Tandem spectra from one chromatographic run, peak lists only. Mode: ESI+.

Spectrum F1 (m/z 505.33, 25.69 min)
487.1194	999
461.2783	739
447.1747	415
488.0210	388
389.0629	369
444.1761	271
478.2208	262
463.3333	204
448.3677	192
476.7681	191
495.8869	184
411.0422	181
419.3675	177
477.2833	173
425.2456	172
469.2162	171
437.0978	164
406.9810	147
333.2621	142
467.3966	136
393.1526	127
333.7866	125
378.2025	122
356.1728	120
320.1731	118
459.6693	116
445.1741	107
226.1256	103
488.7458	102
321.2528	100
331.2183	97
368.1908	95
291.2256	92
403.1221	89
273.2436	87
409.3679	86

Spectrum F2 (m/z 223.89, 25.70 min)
206.0574	999
205.0401	780
182.9956	517
177.0159	491
163.0767	446
165.0694	405
178.0759	327
207.0134	283
182.0883	223
181.1153	210
179.1866	167
195.1562	158
135.0430	153
164.1151	148
121.0677	135
180.0285	127
196.0075	112
168.0699	109
150.9171	100
135.9422	97
137.0688	87
123.8838	80
148.9228	78
209.0246	70
155.9651	67
138.1692	60
95.9990	55
139.0307	53
113.9530	50
110.1216	49
150.0512	48
160.0684	47
172.1129	46
128.1487	43
95.0600	37
140.9223	34

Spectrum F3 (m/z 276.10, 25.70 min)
258.1113	999
230.1451	343
259.2787	309
216.1846	224
248.0102	199
217.0381	191
234.2220	168
231.0628	126
232.0830	117
257.0082	117
218.0489	110
190.1585	110
198.2004	101
233.1511	99
220.0122	93
186.1111	88
219.1066	79
202.1792	75
133.1525	70
192.0833	67
188.1738	66
246.1396	64
193.2458	61
159.9649	60
134.0348	59
186.8156	52
204.2194	50
229.1965	48
245.2767	47
165.0660	47
152.0572	47
138.0325	46
244.2022	45
267.2213	44
243.0145	40
173.1438	39

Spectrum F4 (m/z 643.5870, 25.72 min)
625.1208	999
626.0074	753
615.2492	528
422.2376	416
598.5157	394
610.6104	384
628.4440	316
540.7112	298
626.5539	274
339.2735	268
571.6671	257
607.3407	249
586.1226	245
601.3378	235
527.8958	227
409.4969	223
575.4334	216
564.0753	201
599.2484	193
321.3815	162
595.7589	157
431.5127	155
355.2924	152
367.3083	140
611.2062	131
634.5345	131
400.4942	124
600.3723	116
481.1150	114
428.9837	114
416.6770	114
474.3134	111
261.1553	110
524.2563	100
387.1230	93
306.2798	89

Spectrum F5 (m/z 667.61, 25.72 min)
621.0353	999
631.2657	690
650.1543	599
649.5316	592
400.9923	567
263.1226	495
504.1746	452
447.2486	440
577.6675	420
359.1728	413
343.3967	404
379.2341	393
603.2593	378
640.1149	371
548.3347	354
648.8157	342
279.1384	314
369.2085	299
556.4894	287
511.2387	281
639.3689	267
241.0738	249
625.9216	247
293.2404	236
605.1757	235
264.0336	231
609.1194	229
563.2822	221
231.8332	214
309.2862	213
358.1146	212
301.1699	208
569.9134	202
373.0004	195
272.2829	185
350.1226	175

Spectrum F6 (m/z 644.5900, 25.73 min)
626.1253	999
627.3951	392
600.6413	345
601.2825	190
585.3913	181
576.3165	179
448.1334	173
635.2034	151
584.4343	149
544.6147	132
464.3280	100
599.3520	99
483.9131	97
363.3235	93
206.9213	90
441.2275	87
461.2539	84
483.3907	81
597.7866	78
579.0676	73
338.9504	73
413.2329	73
230.1554	71
409.1631	67
312.2340	67
516.4174	65
576.8427	63
404.3441	62
258.8997	61
385.1573	60
608.1425	60
586.1641	57
342.1617	56
398.0812	55
597.2093	55
447.1121	54

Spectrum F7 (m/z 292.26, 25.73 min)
219.1276	999
274.0928	319
275.1603	117
250.1957	79
264.1322	76
248.1767	60
245.9834	42
247.0795	41
249.1729	41
232.1314	39
230.1287	35
265.1396	34
220.1754	29
178.2241	28
260.2058	23

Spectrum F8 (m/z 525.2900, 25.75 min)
507.2022	999
508.0252	650
481.3258	372
497.2342	262
466.3558	162
483.3709	155
489.4473	154
465.0356	152
397.3328	119
427.9597	118
272.3324	116
409.2380	104
479.2581	100
444.2313	97
456.4588	97
506.5094	94
322.3990	89
401.3811	87
279.0544	86
469.3909	86
437.3885	84
498.3307	82
482.3418	82
203.1056	81
335.4128	79
439.3955	78
367.0693	77
304.2950	72
422.7271	67
349.1792	66
516.8954	64
185.2386	63
323.3374	63
494.0158	61
443.2719	60
301.2413	59

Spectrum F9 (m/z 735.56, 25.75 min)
717.0833	999
718.4526	378
655.0175	254
688.9588	218
636.7650	216
725.7490	216
647.6180	214
653.8263	212
628.7989	203
508.2389	202
618.8240	173
437.4139	167
667.0193	161
411.2916	159
402.1643	157
354.1597	149
427.2893	135
677.9792	129
717.6038	122
299.3226	119
524.1994	116
397.3695	115
735.5679	114
433.1573	113
438.9512	112
367.0378	110
555.1191	110
501.3646	108
539.1236	101
705.4274	100
634.6959	99
388.2442	99
595.0729	91
482.3291	86
584.5676	81
525.9100	75

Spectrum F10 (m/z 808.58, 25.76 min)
486.2228	999
361.1036	918
790.1949	912
697.6213	900
762.6335	896
439.9641	794
621.6287	725
508.0618	674
433.0079	607
731.4995	553
717.8194	551
571.1815	538
714.6532	513
728.4111	479
402.0332	458
711.4191	453
570.0738	384
721.8742	363
404.1144	362
747.2874	362
349.0351	346
450.7098	340
746.4249	338
702.4498	297
589.2771	294
713.1714	288
612.5364	286
750.5300	283
438.0699	280
496.2098	238
259.9524	234
307.9540	231
560.4562	230
773.0473	214
449.2864	202
455.2825	186

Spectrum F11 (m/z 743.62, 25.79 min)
725.3986	999
726.2319	786
569.2586	688
429.0899	648
392.2616	645
716.2794	622
648.6739	579
670.3118	572
360.1310	481
699.2070	450
411.1185	423
700.3888	380
575.1028	350
617.2589	344
705.2568	316
696.9280	313
463.2390	297
597.1561	296
355.0558	275
571.6633	270
680.6824	270
683.2549	270
365.4216	265
379.3254	246
432.9917	245
714.9053	240
412.2010	238
638.2624	231
475.1508	227
669.0084	217
500.3206	209
711.8462	207
515.2831	199
685.3781	188
682.2822	188
605.2307	186

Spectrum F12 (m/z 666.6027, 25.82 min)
649.1638	999
439.3175	627
334.2645	619
623.2686	592
322.2836	586
602.6824	563
599.0763	539
580.8391	496
648.6380	493
585.4952	424
389.9821	423
624.4231	406
491.3223	405
625.5609	390
595.0761	386
258.2520	385
570.0864	371
650.0158	364
638.1812	346
622.4637	345
490.4727	344
637.4721	327
342.9106	327
540.5129	318
606.2238	294
321.0892	257
495.1905	254
373.9472	236
299.0353	235
632.3385	224
527.2497	219
574.8711	214
551.1995	207
588.9559	205
525.9088	204
631.0577	187

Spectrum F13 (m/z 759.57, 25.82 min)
430.2573	999
571.3971	857
683.3234	742
741.7983	665
697.5544	598
699.0495	521
639.2941	514
723.5852	508
716.2344	481
581.2444	452
622.1757	405
442.2428	401
374.4090	390
706.0608	372
713.4043	367
701.4887	367
684.1810	356
410.3530	356
551.2637	328
461.1163	316
449.6640	257
677.1858	228
385.0876	211
441.2047	209
345.3758	196
634.4966	194
459.9594	176
476.4904	176
686.2971	166
721.8762	160
515.0502	159
605.2867	158
311.2965	148
715.3599	140
317.1945	134
455.1965	132

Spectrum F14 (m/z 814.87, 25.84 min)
754.3826	999
756.2473	321
796.2076	284
734.6627	254
755.0786	219
542.4724	206
796.7172	190
513.3729	169
431.2477	157
770.6349	130
362.0875	130
512.2503	115
713.8511	113
797.2694	112
494.1669	111
544.1676	108
374.0362	94
798.0807	91
450.3869	87
465.1085	86
776.4774	86
533.8888	85
496.2479	83
778.2543	79
615.0809	75
745.4466	74
543.2483	73
506.2550	71
694.2827	70
518.2832	67
481.1156	66
541.2854	65
766.3203	61
527.2384	61
567.4510	57
570.3757	56

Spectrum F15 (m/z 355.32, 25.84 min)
314.1831	999
313.1297	679
337.1218	520
338.1055	292
332.0978	227
296.0545	154
309.1753	149
330.9388	137
328.3036	108
327.0635	107
310.1335	98
296.9427	70
322.9679	70
319.1776	55
295.1972	53
225.0916	45
176.0154	45
312.2649	44
324.2310	44
325.0261	44
270.0710	37
241.0913	35
305.2838	33
240.1472	32
299.0300	32
160.1699	32
282.0645	31
206.0742	31
317.1161	30
298.2487	30
277.0443	28
262.8799	27
272.1720	27
285.0168	27
268.9834	26
311.3495	23

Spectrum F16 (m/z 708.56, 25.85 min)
690.4449	999
691.2567	841
665.2261	697
689.7533	521
649.3224	500
454.5301	463
619.5421	449
343.1642	398
395.2724	380
676.2305	358
631.5663	290
366.0959	260
545.6614	255
541.4991	250
535.8975	244
520.0574	241
275.0344	234
581.8347	233
662.0328	213
562.3962	201
363.8986	187
664.4565	187
542.4160	185
618.8629	182
492.8701	178
408.3464	178
477.2460	177
675.4934	171
437.3727	170
390.2894	159
333.1671	158
608.2070	156
383.3672	150
544.2050	148
548.1287	147
420.5043	146

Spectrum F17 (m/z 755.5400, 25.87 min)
696.3473	999
572.5427	214
695.0703	200
737.3637	119
736.8131	94
370.9987	80
711.1592	67
318.0287	63
675.8956	62
323.9816	54
550.3600	53
569.2766	45
406.0696	45
738.0694	40
300.1334	32
639.0492	31
719.0580	31
465.3406	29
713.2693	29
691.1760	28
558.3430	28
403.1196	28
443.2208	27
419.4825	27
351.2841	26
420.1376	26
654.3054	25
674.3066	25
694.2299	25
408.3421	25
497.3082	23
593.4274	22
695.6860	22
708.9281	21
433.2809	21
448.2880	21

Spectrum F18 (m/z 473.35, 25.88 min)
413.2731	999
431.2614	580
455.2455	317
456.2249	195
430.4509	106
429.3123	83
426.9499	70
393.2938	69
415.2825	64
454.4709	59
372.6579	56
441.1253	46
408.8536	42
445.2355	42
446.2015	42
437.2790	39
356.2632	37
343.1365	37
374.9158	29
443.2158	29
313.1692	28
275.0611	27
399.3718	27
298.2372	26
346.7620	26
368.1485	25
428.4274	24
267.3275	24
374.0903	23
440.1175	23
262.2174	23
344.7281	23
388.1289	22
426.1924	22
389.2953	22
438.2673	21

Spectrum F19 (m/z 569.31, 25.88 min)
552.1420	999
550.9100	957
551.4255	834
525.1752	583
537.4513	572
523.4979	361
525.8589	303
507.2951	286
541.1962	279
399.2979	271
533.2116	252
483.4609	238
501.2129	222
485.2205	220
539.2574	200
494.5547	198
550.2252	196
440.3040	196
405.0977	192
522.7485	191
488.0408	187
453.9983	184
509.9811	168
327.0632	163
393.1592	154
394.9886	153
489.3117	151
228.0466	150
526.9818	148
435.3514	147
500.4622	144
437.2502	141
378.3348	140
463.4333	136
246.9110	132
385.2469	122

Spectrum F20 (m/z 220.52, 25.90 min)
202.0093	999
203.0879	883
178.0646	410
203.9849	333
176.9856	251
179.1776	192
193.0190	181
175.1434	171
176.1012	170
174.1064	162
192.0530	145
164.0137	130
163.1128	129
161.0890	124
160.1244	111
190.0291	84
135.0789	78
150.9589	65
135.9880	65
205.1910	62
161.9407	59
148.0959	56
190.9945	55
108.0197	55
108.9384	49
123.9504	47
180.1165	44
200.1161	42
206.0807	40
150.1488	40
188.1383	38
188.9509	36
80.9610	36
147.0564	34
145.1214	31
118.0193	27

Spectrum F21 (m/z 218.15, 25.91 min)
200.0361	999
125.9408	582
177.0360	563
167.9576	554
201.0285	501
190.0699	495
176.0600	408
185.9454	384
174.1669	218
158.0558	161
203.1115	120
159.1933	116
144.0729	110
162.1878	108
150.1759	106
173.0458	96
138.0640	94
146.1533	92
108.9586	83
197.7731	83
136.0106	64
189.0921	62
175.2036	59
131.9545	54
120.9959	49
147.9692	49
134.0052	48
117.9480	48
80.9957	46
185.2227	45
183.1616	38
197.0714	37
140.0643	37
130.8299	35
164.1422	35
135.0813	30

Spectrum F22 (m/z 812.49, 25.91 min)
754.4427	999
762.4664	143
794.1091	108
468.9896	76
688.5732	75
695.4911	56
795.0095	55
609.0986	48
768.2375	45
505.4203	41
447.4859	39
641.0363	39
419.6789	37
583.5126	34
240.1229	34
445.3730	29
494.2875	29
618.0293	26
514.1246	25
555.9686	23
330.2174	22
730.2756	22
784.0256	22
436.2101	21
733.2820	21

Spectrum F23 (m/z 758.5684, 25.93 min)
740.1329	999
741.1487	556
714.8877	357
632.0718	299
702.2345	297
468.5116	248
482.2143	243
376.1290	229
684.4153	210
395.2687	202
700.1232	201
687.3318	199
313.1488	185
698.2344	180
454.2858	173
481.2621	171
697.3315	166
523.2518	165
330.2031	159
378.0032	153
714.2450	153
472.2915	146
321.3734	141
719.9097	134
690.3996	124
388.7891	103
716.0285	102
641.4440	100
639.2863	99
408.1951	92
679.1949	84
571.6173	80
471.2148	79
463.4570	75
385.2863	75
722.3787	62

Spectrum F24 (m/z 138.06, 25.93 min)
96.0818	999
110.0833	343
119.8903	212
108.9942	157
81.9356	82
55.9926	72

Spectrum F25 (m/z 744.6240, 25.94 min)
726.6072	999
614.6758	395
541.0721	225
662.5161	217
455.1349	216
727.3562	213
308.3452	209
399.0180	196
410.0470	171
388.2216	161
709.6672	160
317.3438	152
348.3038	131
461.2443	126
490.9248	117
603.4100	116
416.1610	106
550.7047	98
459.2068	97
494.2008	96
426.2111	96
513.1993	94
616.2566	94
447.1501	94
700.4225	90
393.9553	90
682.8752	89
708.0306	81
565.3604	78
386.3747	78
569.2909	77
595.3759	75
427.2040	70
406.2837	70
434.8362	69
480.4633	58

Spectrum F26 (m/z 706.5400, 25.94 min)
688.3108	999
369.1790	898
586.0765	696
386.4644	438
580.0571	376
434.3323	362
673.9841	310
689.5002	305
503.5044	299
663.4146	292
587.8256	284
540.0558	281
373.2012	252
687.6776	248
399.2007	241
262.1794	236
617.2797	211
678.1684	209
626.5964	206
506.5871	204
423.2010	190
504.2387	180
674.8603	178
535.3737	174
500.3638	170
662.1138	166
546.1132	163
559.9988	163
314.1535	162
650.3382	162
384.0814	157
625.2573	157
612.0493	154
390.2796	152
321.2837	150
638.2983	150

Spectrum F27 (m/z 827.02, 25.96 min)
665.7936	999
751.0101	980
809.2806	941
425.3048	911
681.0461	845
510.1509	807
808.5956	798
581.9221	549
334.1827	443
496.9184	383
696.1149	375
535.2791	323
767.3176	316
650.2049	314
699.5311	312
697.6654	309
771.2886	305
729.3759	300
506.1257	288
430.3799	281
739.1946	259
766.2821	255
558.3680	248
366.8758	205
513.0360	154
347.1250	145
607.8670	137
780.2055	132
707.4626	120
788.2945	104
503.9167	82

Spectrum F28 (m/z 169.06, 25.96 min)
151.0293	999
127.0086	758
110.9925	298
109.9702	260
141.0434	228
108.8944	202
126.0176	190
136.9164	181
98.0388	140
113.1027	138
123.0337	135
139.0736	131
128.0694	127
124.1376	105
149.1457	58
111.9202	54
84.1131	54
95.0031	52
94.0369	38
99.0432	33
124.8986	29
97.1242	23

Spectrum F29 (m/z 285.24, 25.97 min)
253.0193	999
267.0713	312
268.1364	96
271.0703	90
235.1249	83
242.2619	57
240.2344	56
243.1505	50
258.1726	49
270.2034	47
257.1701	44
226.8995	43
240.9522	41
226.2251	39
217.0074	39
239.1719	36
211.0584	31
229.0908	29
228.0811	29
249.1441	27
223.9595	26
244.2398	25
223.1599	24
256.1905	24
221.1608	23
184.0821	23
197.0687	22
209.0162	20

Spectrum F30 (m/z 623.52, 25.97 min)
604.9931	999
606.0373	716
577.9077	613
580.3608	520
535.5043	377
523.0945	368
577.1783	346
501.3443	265
588.8651	227
563.2518	227
579.6441	225
405.8995	221
423.1613	220
509.5612	220
314.7621	208
450.2121	201
486.2762	200
430.4448	199
448.0403	194
469.2004	188
409.1983	186
542.9161	176
490.3318	175
585.5154	171
508.0874	171
416.4338	168
578.5044	163
220.2310	155
397.1501	143
583.4677	139
359.1743	137
415.1439	136
595.2860	133
293.2693	131
606.9493	129
331.9763	123

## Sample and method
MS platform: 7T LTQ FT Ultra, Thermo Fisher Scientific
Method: reverse phase LC, positive ESI, FT-ICR
Run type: pooled QC
Project: MetaboLights MTBLS281 - GNPS Sponge exhalent seawater contains a unique chemical profile of dissolved organic matter
